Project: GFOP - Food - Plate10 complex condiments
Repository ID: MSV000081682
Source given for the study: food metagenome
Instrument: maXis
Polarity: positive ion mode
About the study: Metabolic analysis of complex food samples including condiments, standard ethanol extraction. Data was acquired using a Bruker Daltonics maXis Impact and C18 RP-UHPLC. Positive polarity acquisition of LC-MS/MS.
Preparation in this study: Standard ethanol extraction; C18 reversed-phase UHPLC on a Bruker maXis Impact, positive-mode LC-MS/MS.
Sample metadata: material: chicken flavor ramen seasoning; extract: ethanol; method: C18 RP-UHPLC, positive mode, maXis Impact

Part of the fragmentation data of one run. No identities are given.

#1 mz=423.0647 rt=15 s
185.042=21 203.053=49 204.054=3 365.106=100 366.109=12 367.111=2

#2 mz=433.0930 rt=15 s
127.038=3 185.042=17 203.052=42 204.054=3 365.106=100 366.111=11 367.110=2

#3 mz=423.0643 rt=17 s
185.042=21 203.053=51 204.056=4 365.105=100 366.108=14

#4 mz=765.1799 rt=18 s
365.106=100 366.109=14 367.112=3 423.065=12 425.062=4

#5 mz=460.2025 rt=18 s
72.081=20 74.062=3 102.055=5 116.070=38 118.086=100 119.089=6 120.065=30

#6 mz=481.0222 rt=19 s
185.042=16 203.053=43 365.105=100 366.108=18

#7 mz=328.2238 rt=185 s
72.082=7 86.098=7 101.059=5 120.081=4 136.076=24 149.060=4 154.123=32 155.123=3 172.133=100 173.135=6 185.163=8 229.154=9

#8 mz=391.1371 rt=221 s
110.072=5 129.101=7 153.051=6 391.137=100

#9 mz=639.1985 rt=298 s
147.044=2 331.095=100 332.098=24 333.109=18 334.111=3

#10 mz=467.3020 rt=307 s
110.073=6 119.085=14 147.046=4 161.097=3 166.059=11 177.053=8 178.133=4 223.155=6 251.151=100 252.154=8 467.308=13

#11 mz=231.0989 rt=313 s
132.080=5 133.063=4 134.098=11 135.084=4 146.098=7 158.095=7 161.084=9 162.089=9 174.091=5 175.097=16 176.104=18 189.082=39 190.083=4 203.095=4 204.103=100 205.106=10

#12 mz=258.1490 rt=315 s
107.048=15 112.075=4 115.054=4 117.071=9 131.051=5 145.064=31 151.100=12 152.110=4 155.060=38 173.059=100 174.062=12 258.150=11

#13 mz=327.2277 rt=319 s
100.074=4 112.075=30 119.049=22 126.093=7 145.028=5 147.044=93 148.047=11 149.060=3 163.040=3 168.138=100 169.143=10 177.055=4 187.070=3 199.075=3

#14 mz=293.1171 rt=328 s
105.045=6 107.049=100 108.053=8 117.071=4 119.050=9 131.050=34 132.052=5 145.063=4 147.043=14 155.058=5 171.079=3 173.059=6 197.096=5 199.077=4 200.078=2 207.083=3 210.069=4 225.089=18 226.097=2

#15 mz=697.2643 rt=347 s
137.060=24 147.043=100 148.045=12 163.075=12 177.055=23 178.059=6 193.051=5 221.081=8 353.141=8 371.156=6 391.105=6 533.222=7 551.231=6 552.234=6

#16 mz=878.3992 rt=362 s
308.126=100 309.129=18 310.132=2 326.136=17 327.140=3 593.263=4

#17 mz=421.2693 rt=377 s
135.043=12 145.102=4 149.058=13 149.092=4 163.112=4 165.096=4 191.070=4 191.107=100 192.111=15 193.114=3 225.090=4 255.139=7 262.182=5 311.202=7 365.212=7 383.226=4 384.229=5

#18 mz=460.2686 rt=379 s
107.087=5 111.045=5 119.059=5 119.085=53 120.088=9 135.081=35 136.080=6 307.202=100 308.207=10

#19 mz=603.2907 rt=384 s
119.085=17 137.061=13 145.028=16 147.045=8 177.055=100 178.054=12 179.071=6 191.075=7 201.053=7 219.066=11 245.076=6 285.114=16 286.115=6 369.134=15 383.113=48 384.116=15

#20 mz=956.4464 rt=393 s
334.142=100 335.145=20 336.155=8 352.152=16 353.156=3 645.293=3

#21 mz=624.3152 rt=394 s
112.075=4 169.064=2 199.075=2 227.070=19 228.074=3 312.160=38 313.163=7 393.969=2 477.989=3 540.006=9 558.016=3 622.029=100

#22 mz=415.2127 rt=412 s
91.054=5 105.071=10 119.085=8 133.038=5 133.064=100 134.066=16 173.099=7 193.127=5 259.170=8 275.163=5 287.163=8 305.175=23 306.176=6

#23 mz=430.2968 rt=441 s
105.067=4 119.085=5 121.100=5 137.056=12 147.115=23 175.112=22 176.118=5 191.105=4 193.122=40 194.127=7 339.229=9 367.228=11 385.191=7 385.239=100 386.242=28

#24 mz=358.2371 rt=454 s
131.047=5 133.066=5 135.044=100 136.046=12 143.086=4 145.065=5 155.085=4 159.045=6 159.079=8 161.061=10 163.074=5 169.086=5 173.050=7 175.076=11 183.119=6 225.163=5 285.149=5 358.236=11

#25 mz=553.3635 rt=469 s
133.102=3 160.112=3 184.072=7 202.159=35 203.160=3 216.174=11 315.245=3 361.250=100 362.251=28 363.256=4

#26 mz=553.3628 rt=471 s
148.113=3 197.095=4 202.153=5 203.163=2 216.174=21 217.178=4 239.139=2 248.164=2 315.240=2 316.254=2 361.249=100 362.251=21

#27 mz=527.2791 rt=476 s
119.086=17 121.100=55 147.044=100 148.047=15 189.053=6 219.177=7 220.181=4 225.091=36 226.095=9 229.083=17 309.111=53 310.116=19 349.144=14 350.148=6 527.276=5

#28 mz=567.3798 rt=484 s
148.111=2 197.092=2 216.174=27 217.176=6 239.146=2 329.258=3 375.265=100 376.268=21 377.272=4

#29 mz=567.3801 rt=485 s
89.058=6 133.086=29 135.002=4 177.111=13 197.102=4 216.173=37 217.177=8 371.227=17 375.264=100 376.266=19

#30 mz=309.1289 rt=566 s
88.077=100 137.060=41 147.042=53

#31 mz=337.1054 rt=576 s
256.264=32 298.310=100 299.313=13

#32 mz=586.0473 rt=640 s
455.988=11 475.998=11 558.018=100 559.010=11 586.044=31

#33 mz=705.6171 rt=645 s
109.103=7 175.146=8 177.163=5 189.163=6 216.182=7 233.189=7 261.219=6 287.235=9 423.364=18 705.615=100

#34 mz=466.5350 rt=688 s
466.442=5 466.536=100

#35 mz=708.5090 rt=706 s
439.198=12 495.266=61 496.271=21 551.329=87 552.333=30 553.334=5 607.391=86 608.392=39 609.401=8 663.455=100 664.456=46 665.464=12 708.503=4

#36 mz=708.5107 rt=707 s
439.210=12 440.215=4 495.266=62 496.270=20 497.262=4 551.258=3 551.327=86 552.333=32 553.333=4 607.391=100 608.391=45 609.397=5 663.453=75 664.455=45 665.456=5 705.447=3

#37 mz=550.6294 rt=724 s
550.629=100

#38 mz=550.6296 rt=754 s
550.628=100

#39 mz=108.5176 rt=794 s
57.937=46 87.003=37 88.004=37 97.011=100 101.948=58

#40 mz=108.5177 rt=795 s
55.938=27 57.937=46 72.937=38 74.936=25 87.007=26 88.006=32 90.948=34 92.950=20 97.011=100 99.948=79 106.016=50
